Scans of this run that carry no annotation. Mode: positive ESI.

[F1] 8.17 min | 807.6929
peak 184.072 0.04
peak 618.622 0.01
peak 624.504 0.01
peak 624.570 0.03
peak 624.623 0.07
peak 748.494 0.02
peak 748.560 0.06
peak 748.614 0.22
peak 807.690 1.00

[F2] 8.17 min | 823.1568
peak 640.599 0.47
peak 764.591 1.00

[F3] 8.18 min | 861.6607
peak 640.594 0.27
peak 678.615 0.08
peak 764.586 0.28
peak 802.107 0.02
peak 802.604 0.11
peak 823.661 0.23
peak 824.668 0.04
peak 831.648 0.06
peak 832.148 0.05
peak 861.673 1.00

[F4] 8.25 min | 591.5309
peak 236.237 0.39
peak 237.240 0.29
peak 250.253 0.30
peak 251.256 0.26
peak 254.248 0.05
peak 264.268 0.08
peak 265.272 0.06
peak 561.581 0.07
peak 573.579 0.30
peak 591.534 1.00

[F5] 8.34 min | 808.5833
peak 184.072 0.05
peak 361.273 0.14
peak 448.353 0.12
peak 603.534 0.02
peak 625.515 0.05
peak 667.600 0.02
peak 749.507 0.07
peak 749.619 0.01
peak 790.610 0.01
peak 808.591 1.00

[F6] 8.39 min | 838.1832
peak 654.616 0.20
peak 655.619 0.45
peak 778.609 0.21
peak 779.612 1.00

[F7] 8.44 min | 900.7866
peak 86.097 0.06
peak 184.073 0.03
peak 198.088 0.03
peak 695.632 0.02
peak 717.614 0.07
peak 829.715 0.05
peak 841.606 0.31
peak 900.787 1.00

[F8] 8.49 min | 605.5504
peak 236.237 0.82
peak 237.240 0.50
peak 250.253 0.10
peak 254.247 0.12
peak 264.268 1.00
peak 265.271 0.83
peak 282.279 0.16
peak 283.282 0.12
peak 575.595 0.14
peak 587.594 0.45

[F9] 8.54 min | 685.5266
peak 383.312 0.01
peak 407.316 0.01
peak 429.294 0.01
peak 575.501 0.02
peak 597.493 0.01
peak 649.650 0.02
peak 671.613 0.05
peak 683.341 0.01
peak 685.536 1.00

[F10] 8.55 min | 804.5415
peak 146.980 0.01
peak 184.073 0.08
peak 185.075 0.02
peak 413.260 0.02
peak 414.268 0.02
peak 599.505 0.02
peak 621.485 0.13
peak 745.478 0.16
peak 801.957 0.02
peak 804.550 1.00

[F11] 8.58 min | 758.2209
peak 184.073 0.34
peak 221.085 0.04
peak 281.051 0.16
peak 299.062 0.04
peak 341.019 0.07
peak 355.070 0.06
peak 415.036 0.06
peak 429.088 0.11
peak 503.107 0.15
peak 758.222 1.00

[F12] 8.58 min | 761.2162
peak 184.073 0.41
peak 185.076 0.06
peak 281.051 0.06
peak 282.052 0.05
peak 283.050 0.05
peak 418.036 0.03
peak 431.087 0.04
peak 505.107 0.05
peak 506.108 0.06
peak 761.221 1.00

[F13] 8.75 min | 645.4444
peak 262.251 0.03
peak 263.255 0.02
peak 265.270 0.01
peak 278.282 0.02
peak 281.270 0.01
peak 369.348 0.02
peak 401.225 0.01
peak 627.620 0.04
peak 642.634 0.01
peak 645.441 1.00

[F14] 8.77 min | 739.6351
peak 59.063 0.06
peak 359.220 0.03
peak 556.503 0.05
peak 680.499 0.05
peak 727.567 0.05
peak 739.627 1.00

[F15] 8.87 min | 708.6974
peak 59.062 0.23
peak 409.330 0.24
peak 411.345 0.53
peak 435.346 0.20
peak 463.377 0.24
peak 491.408 0.29
peak 519.439 0.20
peak 547.472 0.18
peak 575.502 0.25
peak 708.695 1.00

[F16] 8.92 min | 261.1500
peak 98.974 1.00
peak 99.977 0.09
peak 102.968 0.08
peak 116.983 0.08
peak 140.001 0.26
peak 141.003 0.17
peak 158.997 0.19
peak 159.032 0.17
peak 159.036 0.10
peak 160.033 0.15

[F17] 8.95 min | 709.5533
peak 59.062 0.01
peak 323.196 0.01
peak 341.207 0.07
peak 411.347 0.02
peak 412.349 0.03
peak 435.346 0.02
peak 436.350 0.03
peak 550.493 0.01
peak 576.505 0.03
peak 709.552 1.00

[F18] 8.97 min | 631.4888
peak 177.127 0.01
peak 263.258 0.01
peak 264.263 0.02
peak 265.249 0.01
peak 293.210 0.09
peak 370.360 0.01
peak 599.568 0.01
peak 631.491 1.00

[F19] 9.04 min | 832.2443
peak 184.072 0.09
peak 221.084 0.04
peak 281.050 0.07
peak 355.069 0.25
peak 415.035 0.03
peak 429.088 0.04
peak 503.108 0.04
peak 649.515 0.08
peak 773.509 0.09
peak 832.240 1.00

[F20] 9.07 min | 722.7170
peak 397.274 0.58
peak 398.277 0.51
peak 425.361 0.45
peak 449.360 0.33
peak 463.375 0.22
peak 477.392 0.17
peak 561.488 0.21
peak 575.501 0.24
peak 686.643 0.42
peak 722.712 1.00

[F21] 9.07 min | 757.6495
peak 59.061 0.03
peak 184.073 0.24
peak 185.075 0.02
peak 576.515 0.01
peak 675.640 0.05
peak 698.475 0.02
peak 739.726 0.02
peak 757.646 1.00

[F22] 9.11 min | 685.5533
peak 411.346 0.36
peak 412.349 0.53
peak 439.377 0.39
peak 440.381 0.65
peak 467.409 0.50
peak 468.411 1.00
peak 495.441 0.15
peak 496.444 0.40
peak 524.475 0.22
peak 685.552 0.85

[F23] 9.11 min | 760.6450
peak 184.073 1.00
peak 185.076 0.04
peak 461.363 0.05
peak 463.379 0.07
peak 465.395 0.06
peak 573.486 0.06
peak 601.521 0.12
peak 743.618 0.05
peak 760.641 0.46

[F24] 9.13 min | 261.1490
peak 98.976 1.00
peak 99.979 0.42
peak 140.000 0.60
peak 140.957 0.22
peak 159.034 0.38
peak 159.997 0.31
peak 160.033 0.12
peak 178.047 0.22
peak 219.073 0.14
peak 242.975 0.24

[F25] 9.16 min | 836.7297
peak 184.072 0.24
peak 523.471 0.14
peak 537.452 0.27
peak 549.487 0.17
peak 563.466 0.35
peak 565.484 0.15
peak 591.498 0.22
peak 653.600 0.16
peak 777.594 0.43
peak 836.731 1.00

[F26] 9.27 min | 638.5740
peak 268.300 0.21
peak 269.302 0.37
peak 311.295 0.19
peak 369.391 0.22
peak 370.391 0.15
peak 509.186 0.19
peak 582.244 0.14
peak 620.662 1.00
peak 621.312 0.58
peak 638.566 0.31

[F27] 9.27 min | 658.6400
peak 360.353 0.15
peak 640.630 1.00
peak 658.650 0.83

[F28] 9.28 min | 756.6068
peak 184.073 0.03
peak 337.241 0.14
peak 355.252 0.07
peak 397.291 0.01
peak 696.586 0.26
peak 756.608 1.00

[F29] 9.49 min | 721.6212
peak 184.073 0.08
peak 397.273 0.15
peak 439.379 0.11
peak 451.216 0.07
peak 521.463 0.11
peak 549.492 0.10
peak 577.534 0.07
peak 580.539 0.10
peak 595.347 0.10
peak 721.629 1.00

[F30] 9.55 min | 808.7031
peak 88.112 0.13
peak 146.981 0.09
peak 184.072 0.98
peak 551.508 0.10
peak 577.519 0.23
peak 603.530 0.11
peak 625.514 0.73
peak 749.507 0.78
peak 806.043 0.10
peak 808.709 1.00

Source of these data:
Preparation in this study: Serum lipid extraction.
This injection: method: LC-QTOF positive mode; run type: pooled QC
Project: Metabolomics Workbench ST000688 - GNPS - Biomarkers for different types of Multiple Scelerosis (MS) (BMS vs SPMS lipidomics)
